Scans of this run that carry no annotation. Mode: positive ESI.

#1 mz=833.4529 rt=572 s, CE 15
70.065,51.7;
84.080,49.1;
120.081,38.8;
136.076,52.7;
567.324,44.6;
623.176,39.2;
634.323,36.7;
675.687,33.4;
687.615,32.2;
696.115,34.0;
702.151,31.3;
704.138,48.8;
710.224,45.2;
742.977,34.6;
753.027,90.0;
762.837,35.5;
764.236,33.1;
769.686,43.1;
771.690,40.7;
782.243,97.0;
783.571,38.9;
789.665,82.4;
793.823,49.1;
796.572,33.4;
799.556,50.3;
801.840,66.6;
801.883,100.0;
813.579,56.0

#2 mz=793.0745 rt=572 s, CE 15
84.044,38.1;
84.080,47.9;
86.096,53.0;
101.071,35.7;
110.071,38.7;
120.081,52.6;
129.103,100.0;
505.312,35.6;
520.552,47.3;
561.923,50.0;
637.147,35.4;
667.555,39.0;
714.984,43.5;
717.421,50.3;
717.927,41.2;
725.090,47.3;
726.355,53.7;
738.327,89.6;
745.041,94.5;
748.529,35.4;
751.891,40.8;
759.672,55.8;
763.596,50.9;
768.052,54.9;
772.626,61.9;
776.261,55.2;
779.229,64.0;
782.169,38.4

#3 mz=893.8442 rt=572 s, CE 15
86.097,69.7;
136.075,32.8;
710.218,79.5;
724.477,47.7;
729.546,32.8;
751.609,64.0;
757.129,35.1;
763.563,53.5;
769.464,52.7;
836.606,36.0;
850.782,45.2;
859.417,47.7;
862.617,47.3;
863.561,67.6;
866.672,37.7;
866.968,40.8;
868.958,66.5;
870.857,41.8;
874.176,49.0;
877.548,40.0;
879.726,38.3;
880.256,45.0;
880.743,37.0;
883.079,100.0;
883.151,39.3;
883.209,40.6;
889.931,51.0;
891.184,33.7

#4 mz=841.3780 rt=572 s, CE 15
86.097,83.9;
120.080,44.5;
129.102,100.0;
187.107,37.1;
638.448,48.5;
651.111,41.3;
669.312,46.4;
674.622,42.1;
693.381,40.8;
717.427,72.1;
731.283,37.6;
744.757,47.4;
749.498,78.7;
776.720,54.3;
795.612,66.7;
796.850,99.6;
802.273,40.0;
803.416,35.5;
810.633,36.0;
814.951,68.1;
822.371,52.4;
822.574,52.4;
822.901,49.0;
824.362,59.9;
824.490,35.8;
834.433,38.9;
836.268,48.2;
837.906,59.1

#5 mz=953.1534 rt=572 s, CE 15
754.127,100.0;
802.224,28.3;
809.644,45.7;
838.564,36.7;
857.221,46.7;
864.788,45.9;
866.843,24.7;
896.326,39.0;
899.457,28.4;
904.524,29.3;
910.476,29.5;
914.794,34.6;
919.189,43.0;
919.976,26.4;
932.559,29.4;
933.069,33.4;
933.850,25.0;
939.029,30.8;
939.457,25.0;
942.222,27.7;
945.946,25.6;
946.487,48.8;
948.287,37.8;
948.313,41.9;
950.094,35.4;
950.219,30.5;
950.597,33.5;
951.214,41.3

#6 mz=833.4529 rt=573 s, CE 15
70.067,85.8;
110.070,55.3;
129.102,61.1;
520.758,36.2;
523.668,39.2;
523.764,36.6;
598.027,38.5;
702.714,36.2;
724.905,53.2;
741.917,57.7;
756.901,37.0;
770.756,87.5;
775.709,51.7;
781.821,46.4;
785.222,47.2;
786.178,51.3;
786.399,44.5;
788.443,43.4;
791.068,44.1;
797.602,100.0;
799.798,41.9;
813.784,52.8;
821.259,35.1;
821.766,74.0;
826.098,49.0;
827.385,75.1;
830.615,36.2;
831.711,40.7

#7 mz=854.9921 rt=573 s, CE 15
50.032,33.1;
54.078,56.0;
62.976,40.0;
76.025,34.9;
129.103,22.6;
148.023,31.5;
204.789,26.6;
717.368,25.8;
729.791,25.0;
733.418,32.2;
751.006,44.2;
776.970,25.3;
782.340,24.6;
800.515,48.0;
800.583,39.4;
805.479,33.3;
811.660,100.0;
813.328,34.8;
818.675,45.5;
819.487,46.1;
819.520,28.0;
825.323,28.6;
833.600,28.4;
838.654,39.1;
841.494,46.4;
849.508,38.7;
849.724,27.1;
851.270,24.1

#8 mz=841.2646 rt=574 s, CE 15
70.064,36.3;
84.081,34.7;
109.041,35.1;
129.100,51.9;
532.731,35.6;
621.693,45.7;
684.802,71.4;
693.386,41.7;
700.258,37.2;
717.936,62.0;
733.162,54.6;
767.944,33.7;
771.302,58.8;
792.786,74.0;
798.264,36.3;
803.703,59.7;
805.061,35.1;
809.976,35.6;
811.855,64.1;
821.289,42.9;
824.383,100.0;
824.656,49.9;
831.185,62.0;
832.858,57.8;
837.106,74.5;
837.580,38.4;
838.244,57.1;
839.579,46.4

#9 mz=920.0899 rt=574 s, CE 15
712.197,41.9;
712.773,36.4;
725.755,61.4;
728.112,41.9;
742.407,49.1;
743.374,40.2;
763.994,42.7;
778.219,56.4;
790.418,39.2;
813.950,44.1;
822.819,73.1;
856.095,49.4;
858.712,43.2;
860.949,42.4;
866.179,72.6;
869.439,46.4;
882.565,39.2;
888.687,43.9;
894.678,60.1;
898.987,96.8;
901.682,42.7;
901.702,43.5;
912.700,51.1;
915.816,40.7;
916.594,60.6;
918.022,100.0;
918.065,41.4;
918.246,41.7

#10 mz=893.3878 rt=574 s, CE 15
86.097,46.6;
129.102,67.7;
657.163,58.5;
717.432,40.0;
743.492,63.9;
760.677,74.9;
774.465,41.9;
784.273,64.5;
810.640,36.3;
813.636,52.8;
815.582,63.4;
828.639,39.8;
842.284,95.1;
842.455,57.5;
853.802,53.8;
870.731,50.5;
871.524,35.4;
877.561,40.8;
880.523,42.5;
880.991,62.4;
882.333,43.3;
885.633,56.1;
886.017,100.0;
886.694,54.5;
887.277,39.6;
889.315,48.4;
889.580,45.2;
890.323,47.8

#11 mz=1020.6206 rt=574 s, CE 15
600.825,44.4;
844.096,100.0;
870.864,45.8;
901.326,55.6;
901.726,94.1;
901.813,76.3;
905.714,45.1;
909.533,43.7;
911.295,47.6;
915.429,58.1;
932.463,46.7;
957.102,54.9;
962.501,87.0;
969.558,45.8;
979.234,49.2;
984.793,45.6;
989.768,54.2;
998.208,52.4;
1003.571,45.1;
1004.127,43.7;
1004.727,66.3;
1009.172,83.1;
1009.398,53.1;
1010.121,44.2;
1015.559,69.0;
1017.901,47.9;
1018.537,51.1;
1020.621,61.4

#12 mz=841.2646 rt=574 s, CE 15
70.064,44.9;
84.044,42.0;
120.081,72.9;
129.102,100.0;
136.075,67.7;
666.034,54.0;
699.394,54.6;
711.637,45.5;
717.424,55.2;
717.933,51.7;
718.427,58.9;
733.417,42.3;
756.787,46.7;
771.624,53.1;
773.968,48.2;
792.510,66.0;
796.424,65.7;
804.396,46.4;
812.426,59.2;
819.622,47.7;
820.030,42.3;
821.218,72.7;
829.522,61.6;
834.445,84.8;
836.141,79.1;
836.797,55.2;
839.682,47.6;
841.261,61.6

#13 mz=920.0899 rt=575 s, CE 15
136.076,41.6;
565.380,56.4;
617.594,40.9;
676.393,42.2;
704.498,79.5;
707.577,35.6;
739.116,37.5;
779.669,28.0;
781.110,29.1;
794.319,34.1;
805.365,37.7;
828.792,27.8;
837.107,78.0;
840.689,57.5;
841.838,28.2;
847.977,40.3;
857.203,55.0;
858.510,100.0;
863.381,30.2;
879.478,38.6;
889.130,37.3;
892.150,51.7;
896.429,54.1;
898.972,43.5;
903.133,65.3;
904.793,50.9;
905.550,36.6;
916.692,28.2

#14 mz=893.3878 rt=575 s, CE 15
129.101,70.2;
669.375,38.3;
697.900,43.4;
717.974,35.0;
727.654,33.2;
773.015,61.7;
776.149,34.7;
777.138,38.3;
788.930,55.8;
802.972,39.6;
824.996,37.5;
830.099,72.7;
834.490,51.7;
835.942,32.2;
836.354,49.7;
855.532,38.9;
871.758,42.5;
880.120,100.0;
880.593,34.0;
881.923,41.2;
882.205,34.9;
882.462,41.8;
882.800,32.8;
886.026,40.3;
886.931,37.7;
890.447,42.2;
890.480,41.0;
891.032,41.8

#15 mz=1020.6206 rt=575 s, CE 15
778.854,40.4;
783.393,61.4;
785.872,69.7;
797.927,41.6;
814.234,34.6;
829.245,64.9;
848.904,49.7;
862.129,64.2;
869.158,37.4;
884.730,45.4;
902.654,46.1;
928.499,37.2;
935.008,39.6;
957.199,34.8;
968.525,39.0;
971.149,46.9;
978.792,52.2;
982.564,38.4;
998.436,35.1;
1009.245,98.4;
1010.328,68.0;
1013.938,35.8;
1014.056,57.4;
1014.466,38.6;
1016.654,100.0;
1017.785,35.0;
1019.036,34.4;
1019.065,56.2

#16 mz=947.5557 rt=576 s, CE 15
550.793,45.9;
583.899,43.4;
638.234,89.0;
669.655,91.5;
712.258,68.1;
724.066,78.6;
726.367,58.5;
731.187,78.3;
752.473,88.5;
759.861,43.1;
772.535,73.9;
801.763,59.9;
807.115,70.6;
829.731,53.6;
831.412,72.0;
847.044,55.2;
850.666,56.6;
863.991,41.7;
872.815,42.8;
876.298,49.4;
910.112,46.7;
918.531,46.4;
920.051,41.5;
920.843,43.1;
930.967,50.0;
936.104,100.0;
936.921,80.2;
942.540,43.4

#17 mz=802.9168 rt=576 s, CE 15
84.082,50.0;
86.095,41.8;
88.039,39.1;
110.070,57.0;
129.102,95.7;
136.076,46.1;
183.154,41.0;
328.191,44.9;
331.183,41.4;
521.812,46.9;
568.303,39.1;
579.645,51.9;
621.851,39.4;
643.616,44.9;
658.970,88.7;
660.010,46.1;
688.347,50.8;
691.235,43.4;
696.933,46.1;
729.334,67.0;
729.349,57.0;
748.866,100.0;
762.098,50.4;
770.385,43.7;
774.353,63.7;
780.374,87.9;
788.732,47.6;
796.513,43.0

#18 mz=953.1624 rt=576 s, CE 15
134.990,100.0;
388.219,38.5;
668.503,40.3;
693.044,43.9;
740.865,51.5;
788.984,47.1;
815.514,60.6;
826.205,41.8;
828.547,49.8;
831.971,39.6;
836.322,56.1;
846.699,43.2;
863.913,49.6;
889.645,55.7;
897.256,52.9;
915.785,41.2;
917.312,43.7;
922.001,38.7;
929.568,50.0;
936.110,43.4;
936.760,40.0;
944.320,66.9;
944.696,81.2;
946.814,44.6;
947.338,55.4;
949.601,57.5;
950.479,72.9;
951.635,39.8

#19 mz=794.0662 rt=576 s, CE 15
84.080,74.4;
85.048,46.0;
86.097,74.9;
120.082,64.9;
564.950,47.2;
593.674,64.4;
610.005,48.0;
665.710,66.1;
687.718,47.6;
699.394,54.0;
717.429,68.5;
722.365,45.2;
723.546,49.2;
742.365,45.6;
743.061,72.9;
750.831,56.2;
751.076,92.4;
756.287,100.0;
763.102,59.2;
768.300,50.0;
774.469,55.3;
774.617,49.0;
781.275,59.2;
782.032,48.4;
788.532,72.9;
791.594,62.5;
792.422,50.8;
792.540,52.4

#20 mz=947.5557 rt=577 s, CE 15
136.078,34.7;
758.777,32.7;
787.757,89.0;
790.554,33.9;
806.031,47.3;
812.268,42.1;
833.617,48.1;
837.586,35.5;
857.861,42.5;
863.353,32.3;
864.891,46.9;
898.330,29.1;
898.860,41.5;
909.784,41.9;
912.682,60.3;
913.075,38.7;
913.599,35.1;
914.034,31.3;
915.763,54.3;
925.127,70.8;
925.997,50.3;
936.193,57.9;
936.394,43.5;
936.481,44.9;
940.219,33.1;
943.001,56.9;
943.964,72.4;
945.489,100.0

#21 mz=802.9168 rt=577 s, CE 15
70.066,65.7;
84.081,41.9;
101.070,43.8;
120.081,85.8;
215.137,46.5;
359.229,49.0;
469.241,37.9;
584.000,41.4;
665.681,100.0;
668.269,37.9;
671.878,58.1;
673.872,44.4;
676.116,49.5;
677.713,50.5;
695.625,89.9;
705.165,46.0;
718.132,77.8;
722.680,52.5;
734.765,56.5;
738.404,56.5;
743.012,43.4;
743.079,61.1;
758.799,63.1;
761.904,42.9;
763.219,67.2;
785.727,55.0;
787.208,37.9;
798.820,53.0

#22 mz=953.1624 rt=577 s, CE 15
86.097,26.0;
120.081,28.4;
193.112,36.4;
639.015,27.9;
722.685,42.6;
776.798,28.2;
883.755,27.1;
887.894,55.5;
890.512,28.1;
902.812,37.8;
906.186,42.9;
908.660,28.9;
921.051,48.1;
921.442,100.0;
925.148,35.7;
928.293,29.8;
929.819,25.5;
930.128,49.1;
932.352,44.8;
936.157,36.5;
940.970,38.4;
941.890,37.3;
941.956,50.0;
944.610,29.3;
945.277,30.8;
945.814,31.1;
948.099,97.4;
953.161,34.0

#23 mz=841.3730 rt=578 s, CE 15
58.075,32.2;
82.931,77.1;
128.081,28.7;
129.103,42.0;
327.212,28.8;
487.717,34.3;
538.866,27.9;
545.897,34.6;
717.428,30.2;
727.353,55.4;
742.364,28.1;
752.984,46.6;
768.296,37.1;
783.894,31.0;
795.853,37.4;
801.194,28.7;
809.237,100.0;
809.666,26.6;
811.044,34.1;
819.365,32.2;
820.560,57.3;
820.879,38.8;
829.502,31.8;
831.317,26.6;
837.444,71.9;
838.172,32.8;
838.870,49.1;
839.390,64.5

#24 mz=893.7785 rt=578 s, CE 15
129.101,39.4;
130.049,45.6;
643.852,38.9;
668.578,49.4;
676.772,44.2;
780.898,97.9;
783.441,74.1;
794.322,54.0;
794.511,52.4;
798.515,38.5;
813.742,47.1;
824.983,61.5;
829.686,55.2;
831.154,69.6;
852.813,99.3;
854.465,46.0;
861.707,63.6;
865.508,54.5;
868.449,36.8;
870.416,48.4;
870.953,61.8;
871.727,63.2;
875.510,43.7;
876.200,49.6;
883.205,100.0;
883.285,46.9;
890.021,47.5;
893.781,55.8

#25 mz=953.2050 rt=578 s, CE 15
129.101,29.8;
221.806,77.3;
698.270,28.1;
706.384,24.8;
734.999,41.7;
739.957,34.3;
798.488,30.3;
814.084,23.1;
830.441,23.3;
834.975,32.1;
835.067,28.8;
843.403,35.0;
846.149,26.0;
851.830,25.6;
860.769,29.1;
892.338,32.4;
927.462,28.4;
933.603,35.4;
936.048,28.7;
941.467,29.4;
941.893,33.3;
942.089,46.5;
944.909,32.0;
946.874,26.1;
949.320,28.0;
949.608,27.2;
950.668,100.0;
951.500,30.8

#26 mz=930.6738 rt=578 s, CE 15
583.279,40.1;
613.466,26.6;
630.254,70.0;
665.185,25.2;
680.518,29.0;
710.864,25.9;
772.820,32.0;
788.779,37.8;
796.266,34.7;
806.113,26.8;
834.080,34.2;
843.647,92.5;
845.002,27.0;
853.890,35.6;
868.739,31.5;
879.738,49.1;
882.456,31.5;
883.322,25.2;
887.371,60.6;
889.162,29.5;
893.998,32.0;
911.775,27.0;
919.940,47.7;
922.627,57.0;
924.234,33.5;
924.671,46.8;
926.366,100.0;
926.553,27.0

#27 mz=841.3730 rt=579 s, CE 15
84.044,54.5;
86.096,67.9;
120.081,33.6;
129.104,58.4;
136.074,41.5;
203.768,39.6;
534.153,39.1;
652.789,77.0;
661.188,40.1;
678.801,35.1;
682.813,52.7;
749.276,38.9;
766.532,35.9;
775.965,82.9;
784.186,34.7;
798.260,46.8;
801.429,64.9;
805.640,44.1;
806.161,63.6;
812.653,37.9;
824.143,95.0;
824.988,40.3;
826.268,40.8;
827.876,64.6;
830.819,76.5;
837.320,42.3;
839.431,100.0;
839.542,49.3

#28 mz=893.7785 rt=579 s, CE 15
129.101,47.3;
618.037,27.5;
626.853,29.3;
717.427,35.5;
823.472,26.5;
825.422,30.9;
833.439,100.0;
838.734,35.1;
845.213,32.1;
849.483,30.2;
858.174,54.2;
860.326,30.3;
861.622,26.8;
861.847,26.8;
864.852,27.1;
864.917,27.4;
868.274,27.4;
868.716,38.5;
869.987,32.2;
874.495,95.9;
875.064,49.5;
884.547,32.8;
887.150,59.0;
890.520,41.0;
890.870,45.0;
890.983,27.4;
891.074,30.5;
891.987,38.5

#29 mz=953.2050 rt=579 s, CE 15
121.074,87.0;
799.320,39.3;
802.576,40.9;
824.984,29.2;
829.917,43.3;
840.225,51.6;
867.822,44.0;
870.635,29.2;
871.546,62.1;
876.211,52.1;
879.519,38.1;
882.435,28.3;
890.977,84.2;
893.444,38.3;
894.144,32.1;
904.242,40.7;
910.434,35.0;
920.243,100.0;
925.532,37.8;
926.979,32.7;
927.844,52.8;
929.659,33.2;
939.608,42.3;
941.753,46.9;
944.115,29.0;
945.105,48.2;
946.894,38.4;
949.595,34.5

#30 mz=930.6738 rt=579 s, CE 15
535.999,20.6;
541.231,18.8;
554.963,14.4;
699.911,25.0;
710.873,17.9;
717.681,17.6;
754.124,15.2;
759.722,27.0;
774.967,15.3;
801.115,15.7;
808.300,20.9;
858.013,14.3;
870.853,20.3;
874.695,26.0;
880.058,15.7;
882.982,15.0;
884.853,100.0;
885.180,20.8;
888.425,33.4;
894.057,30.5;
895.783,21.0;
902.795,18.1;
910.870,47.2;
912.567,16.3;
919.055,51.4;
924.393,18.3;
926.464,18.2;
929.016,25.1

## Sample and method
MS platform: Waters SYNAPT G2-S
